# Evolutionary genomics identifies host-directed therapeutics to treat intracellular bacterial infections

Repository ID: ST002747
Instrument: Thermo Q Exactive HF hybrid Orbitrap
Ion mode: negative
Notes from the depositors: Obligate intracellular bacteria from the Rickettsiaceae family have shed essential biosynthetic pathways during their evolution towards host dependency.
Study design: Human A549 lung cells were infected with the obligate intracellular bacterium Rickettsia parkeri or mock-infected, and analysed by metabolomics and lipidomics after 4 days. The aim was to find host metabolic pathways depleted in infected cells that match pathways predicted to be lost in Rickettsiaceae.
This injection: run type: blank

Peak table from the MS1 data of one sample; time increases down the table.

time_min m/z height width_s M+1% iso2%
2.43 299.919 6.3e4 17 - -
2.46 265.850 8.6e4 29 - -
2.47 183.129 2.4e5 3 - -
2.47 91.020 2.2e5 2 - -
2.47 221.903 1.1e5 28 - -
2.47 169.018 8.5e4 10 - -
2.47 336.859 6.3e4 18 - -
2.48 147.066 2.0e5 8 - -
2.48 335.974 1.2e5 13 - -
2.49 183.072 1.3e5 3 - -
2.49 346.003 8.6e4 14 - -
2.50 140.986 2.0e5 13 - -
2.50 201.802 1.7e5 34 - -
2.50 246.078 1.3e5 33 - -
2.50 133.012 6.8e4 3 - -
2.52 183.034 2.3e5 5 - -
2.52 183.073 1.6e5 9 - -
2.52 268.060 1.4e5 15 - -
2.52 113.007 8.5e4 10 - -
2.53 183.127 3.4e5 4 - -
2.53 187.061 1.8e5 6 - -
2.53 207.931 1.1e5 45 - -
2.53 403.935 7.5e4 9 - -
2.53 171.007 4.9e4 50 - -
2.54 318.984 1.7e5 39 - -
2.54 121.029 1.5e5 265 - -
2.54 133.012 1.2e5 2 - -
2.54 193.815 1.1e5 26 - -
2.54 301.826 9.5e4 18 - -
2.54 132.015 6.1e4 4 - -
2.56 128.933 6.6e4 11 - -
2.57 91.005 1.6e5 6 - -
2.57 91.008 6.4e4 4 - -
2.58 90.988 2.1e5 7 - -
2.58 126.936 1.1e5 10 - -
2.59 134.014 1.5e5 7 - -
2.60 131.035 6.6e5 2 - -
2.61 94.995 4.2e5 24 - -
2.61 91.020 2.1e5 3 - -
2.62 113.009 5.6e4 4 - -
2.62 202.998 5.4e4 14 - -
2.62 206.988 5.3e4 29 - -
2.63 285.008 6.0e4 35 - -
2.63 183.036 3.1e5 13 - -
2.64 113.024 8.2e4 13 - -
2.64 233.930 6.7e4 38 - -
2.65 183.090 1.8e5 18 - -
2.65 61.979 5.3e4 10 - -
2.65 229.882 5.3e4 20 - -
2.67 124.982 5.1e4 13 - -
2.67 299.829 8.4e4 15 - -
2.67 107.013 8.4e4 52 - -
2.67 183.095 6.7e4 14 - -
2.67 223.849 6.6e4 11 - -
2.68 183.075 1.6e5 8 - -
2.68 238.912 5.0e4 18 - -
2.69 192.989 5.9e4 36 - -
2.70 286.996 6.2e4 16 - -
2.71 254.990 5.4e4 14 - -
2.72 174.964 1.0e5 18 - -
2.72 181.838 5.4e4 14 - -
2.72 167.837 5.0e4 18 - -
2.72 90.988 2.3e5 5 - -
2.72 241.010 2.1e5 50 - -
2.72 127.001 2.0e5 52 - -
2.72 140.986 1.8e5 5 - -
2.72 276.992 1.3e5 72 - -
2.72 358.995 9.3e4 8 - -
2.72 391.001 7.4e4 36 - -
2.72 169.834 6.1e4 14 - -
2.73 68.996 2.9e5 30 - -
2.73 244.985 1.1e5 91 - -
2.73 218.989 8.8e4 27 - -
2.73 383.015 5.8e4 27 - -
2.73 389.006 5.5e4 53 - -
2.73 304.987 5.2e4 13 - -
2.73 317.006 5.1e4 27 - -
2.73 185.089 4.9e4 15 - -
2.74 308.955 2.4e5 37 - -
2.74 310.952 1.3e5 37 - -
2.74 200.998 9.6e4 152 - -
2.74 183.129 3.4e5 8 - -
2.74 91.020 2.2e5 6 - -
2.74 128.997 1.2e5 77 - -
2.74 351.009 8.5e4 26 - -
2.74 102.957 7.7e4 6 - -
2.74 180.973 7.4e4 12 - -
2.74 159.066 5.8e4 23 - -
2.76 273.017 1.3e5 39 - -
2.76 140.994 1.6e5 28 - -
2.76 118.992 9.4e4 52 - -
2.76 305.023 9.1e4 34 - -
2.76 91.000 8.0e4 13 - -
2.76 170.987 7.1e4 18 - -
2.76 179.841 5.9e4 15 - -
2.77 191.073 3.7e5 5 - -
2.77 204.054 2.5e5 8 - -
2.77 87.045 1.1e5 13 - -
2.77 190.077 1.0e5 4 - -
2.77 155.002 1.0e5 13 - -
2.77 239.021 9.7e4 8 - -
2.77 207.046 9.2e4 6 - -
2.77 146.987 8.0e4 37 - -
2.77 180.989 7.5e4 13 - -
2.77 387.026 7.1e4 24 - -
2.77 230.960 6.5e4 7 - -
2.77 269.006 5.8e4 26 - -
2.77 332.999 5.6e4 32 - -
2.77 206.050 4.9e4 9 - -
2.79 205.050 3.7e5 8 - -
2.79 183.126 2.7e5 3 - -
2.79 157.051 9.2e4 14 - -
2.79 189.038 7.4e4 8 - -
2.79 233.045 6.7e4 8 - -
2.79 303.008 5.7e4 38 - -
2.79 249.057 5.3e4 8 - -
2.79 161.043 1.8e5 8 - -
2.79 166.833 6.6e4 14 - -
2.79 221.852 5.2e4 11 - -
2.79 214.071 5.2e4 46 - -
2.80 145.031 1.2e5 7 - -
2.81 132.016 2.4e5 13 - -
2.81 183.092 1.7e5 23 - -
2.81 255.026 7.3e4 26 - -
2.81 184.079 6.1e4 16 - -
2.81 153.006 5.9e4 10 - -
2.81 183.034 2.9e5 7 - -
2.81 68.996 2.4e5 7 - -
2.81 160.935 2.2e5 57 - -
2.81 91.019 2.2e5 5 - -
2.81 355.020 1.0e5 40 - -
2.81 113.007 9.9e4 8 - -
2.81 160.047 9.7e4 8 - -
2.81 173.045 8.2e4 8 - -
2.81 203.057 8.1e4 8 - -
2.81 194.030 7.1e4 30 - -
2.81 301.012 6.8e4 26 - -
2.81 173.003 6.6e4 9 - -
2.81 61.997 6.2e4 27 - -
2.81 365.024 6.0e4 31 - -
2.81 142.991 6.0e4 18 - -
2.81 349.013 5.5e4 11 - -
2.81 305.004 5.4e4 24 - -
2.81 315.008 4.9e4 18 - -
2.82 144.992 5.6e5 129 - -
2.82 176.998 3.5e5 45 - -
2.82 179.014 2.2e5 32 - -
2.82 226.995 2.2e5 123 - -
2.82 291.007 1.9e5 44 - -
2.82 92.996 1.9e5 57 - -
2.82 140.986 1.8e5 4 - -
2.82 178.018 1.8e5 34 - -
2.82 323.014 1.2e5 47 - -
2.82 191.014 9.6e4 43 - -
2.82 91.007 8.1e4 6 - -
2.82 139.997 7.6e4 19 - -
2.82 257.005 7.2e4 28 - -
2.82 232.049 6.8e4 7 - -
2.82 168.013 6.4e4 14 - -
2.82 162.999 5.9e4 34 - -
2.82 152.997 5.4e4 26 - -
2.82 211.000 5.3e4 23 - -
2.82 401.005 5.1e4 25 - -
2.82 143.933 5.1e4 34 - -
2.82 367.003 5.1e4 21 - -
2.83 130.051 9.2e4 8 - -
2.83 319.002 9.2e4 28 - -
2.83 337.029 7.4e4 17 - -
2.83 423.008 6.7e4 26 - -
2.83 320.981 6.1e4 38 - -
2.83 300.992 5.6e4 11 - -
2.83 399.009 5.3e4 31 - -
2.83 212.998 5.1e4 17 - -
2.83 157.016 5.0e4 18 - -
2.83 195.027 6.8e4 33 - -
2.84 91.005 1.9e5 7 - -
2.84 131.013 9.5e4 30 - -
2.84 171.103 5.1e4 16 - -
2.85 222.025 6.0e4 15 - -
2.86 158.012 1.6e5 20 - -
2.86 137.024 5.0e4 75 - -
2.87 113.008 8.3e4 10 - -
2.87 220.029 7.1e4 10 - -
2.88 151.023 6.7e5 20 - -
2.88 219.010 1.5e5 29 - -
2.88 203.021 2.9e5 20 - -
2.88 134.014 2.4e5 17 - -
2.88 176.023 1.6e5 17 - -
2.89 249.021 2.5e5 13 - -
2.89 248.024 2.3e5 14 - -
2.89 270.100 2.2e5 13 - -
2.89 61.010 1.5e5 26 - -
2.89 218.031 1.2e5 15 - -
2.89 221.026 8.7e4 8 - -
2.89 250.995 7.5e4 10 - -
2.89 371.015 7.3e4 10 - -
2.89 217.035 7.1e4 11 - -
2.89 202.019 7.1e4 13 - -
2.89 184.041 5.1e4 6 - -
2.90 420.168 5.3e4 7 - -
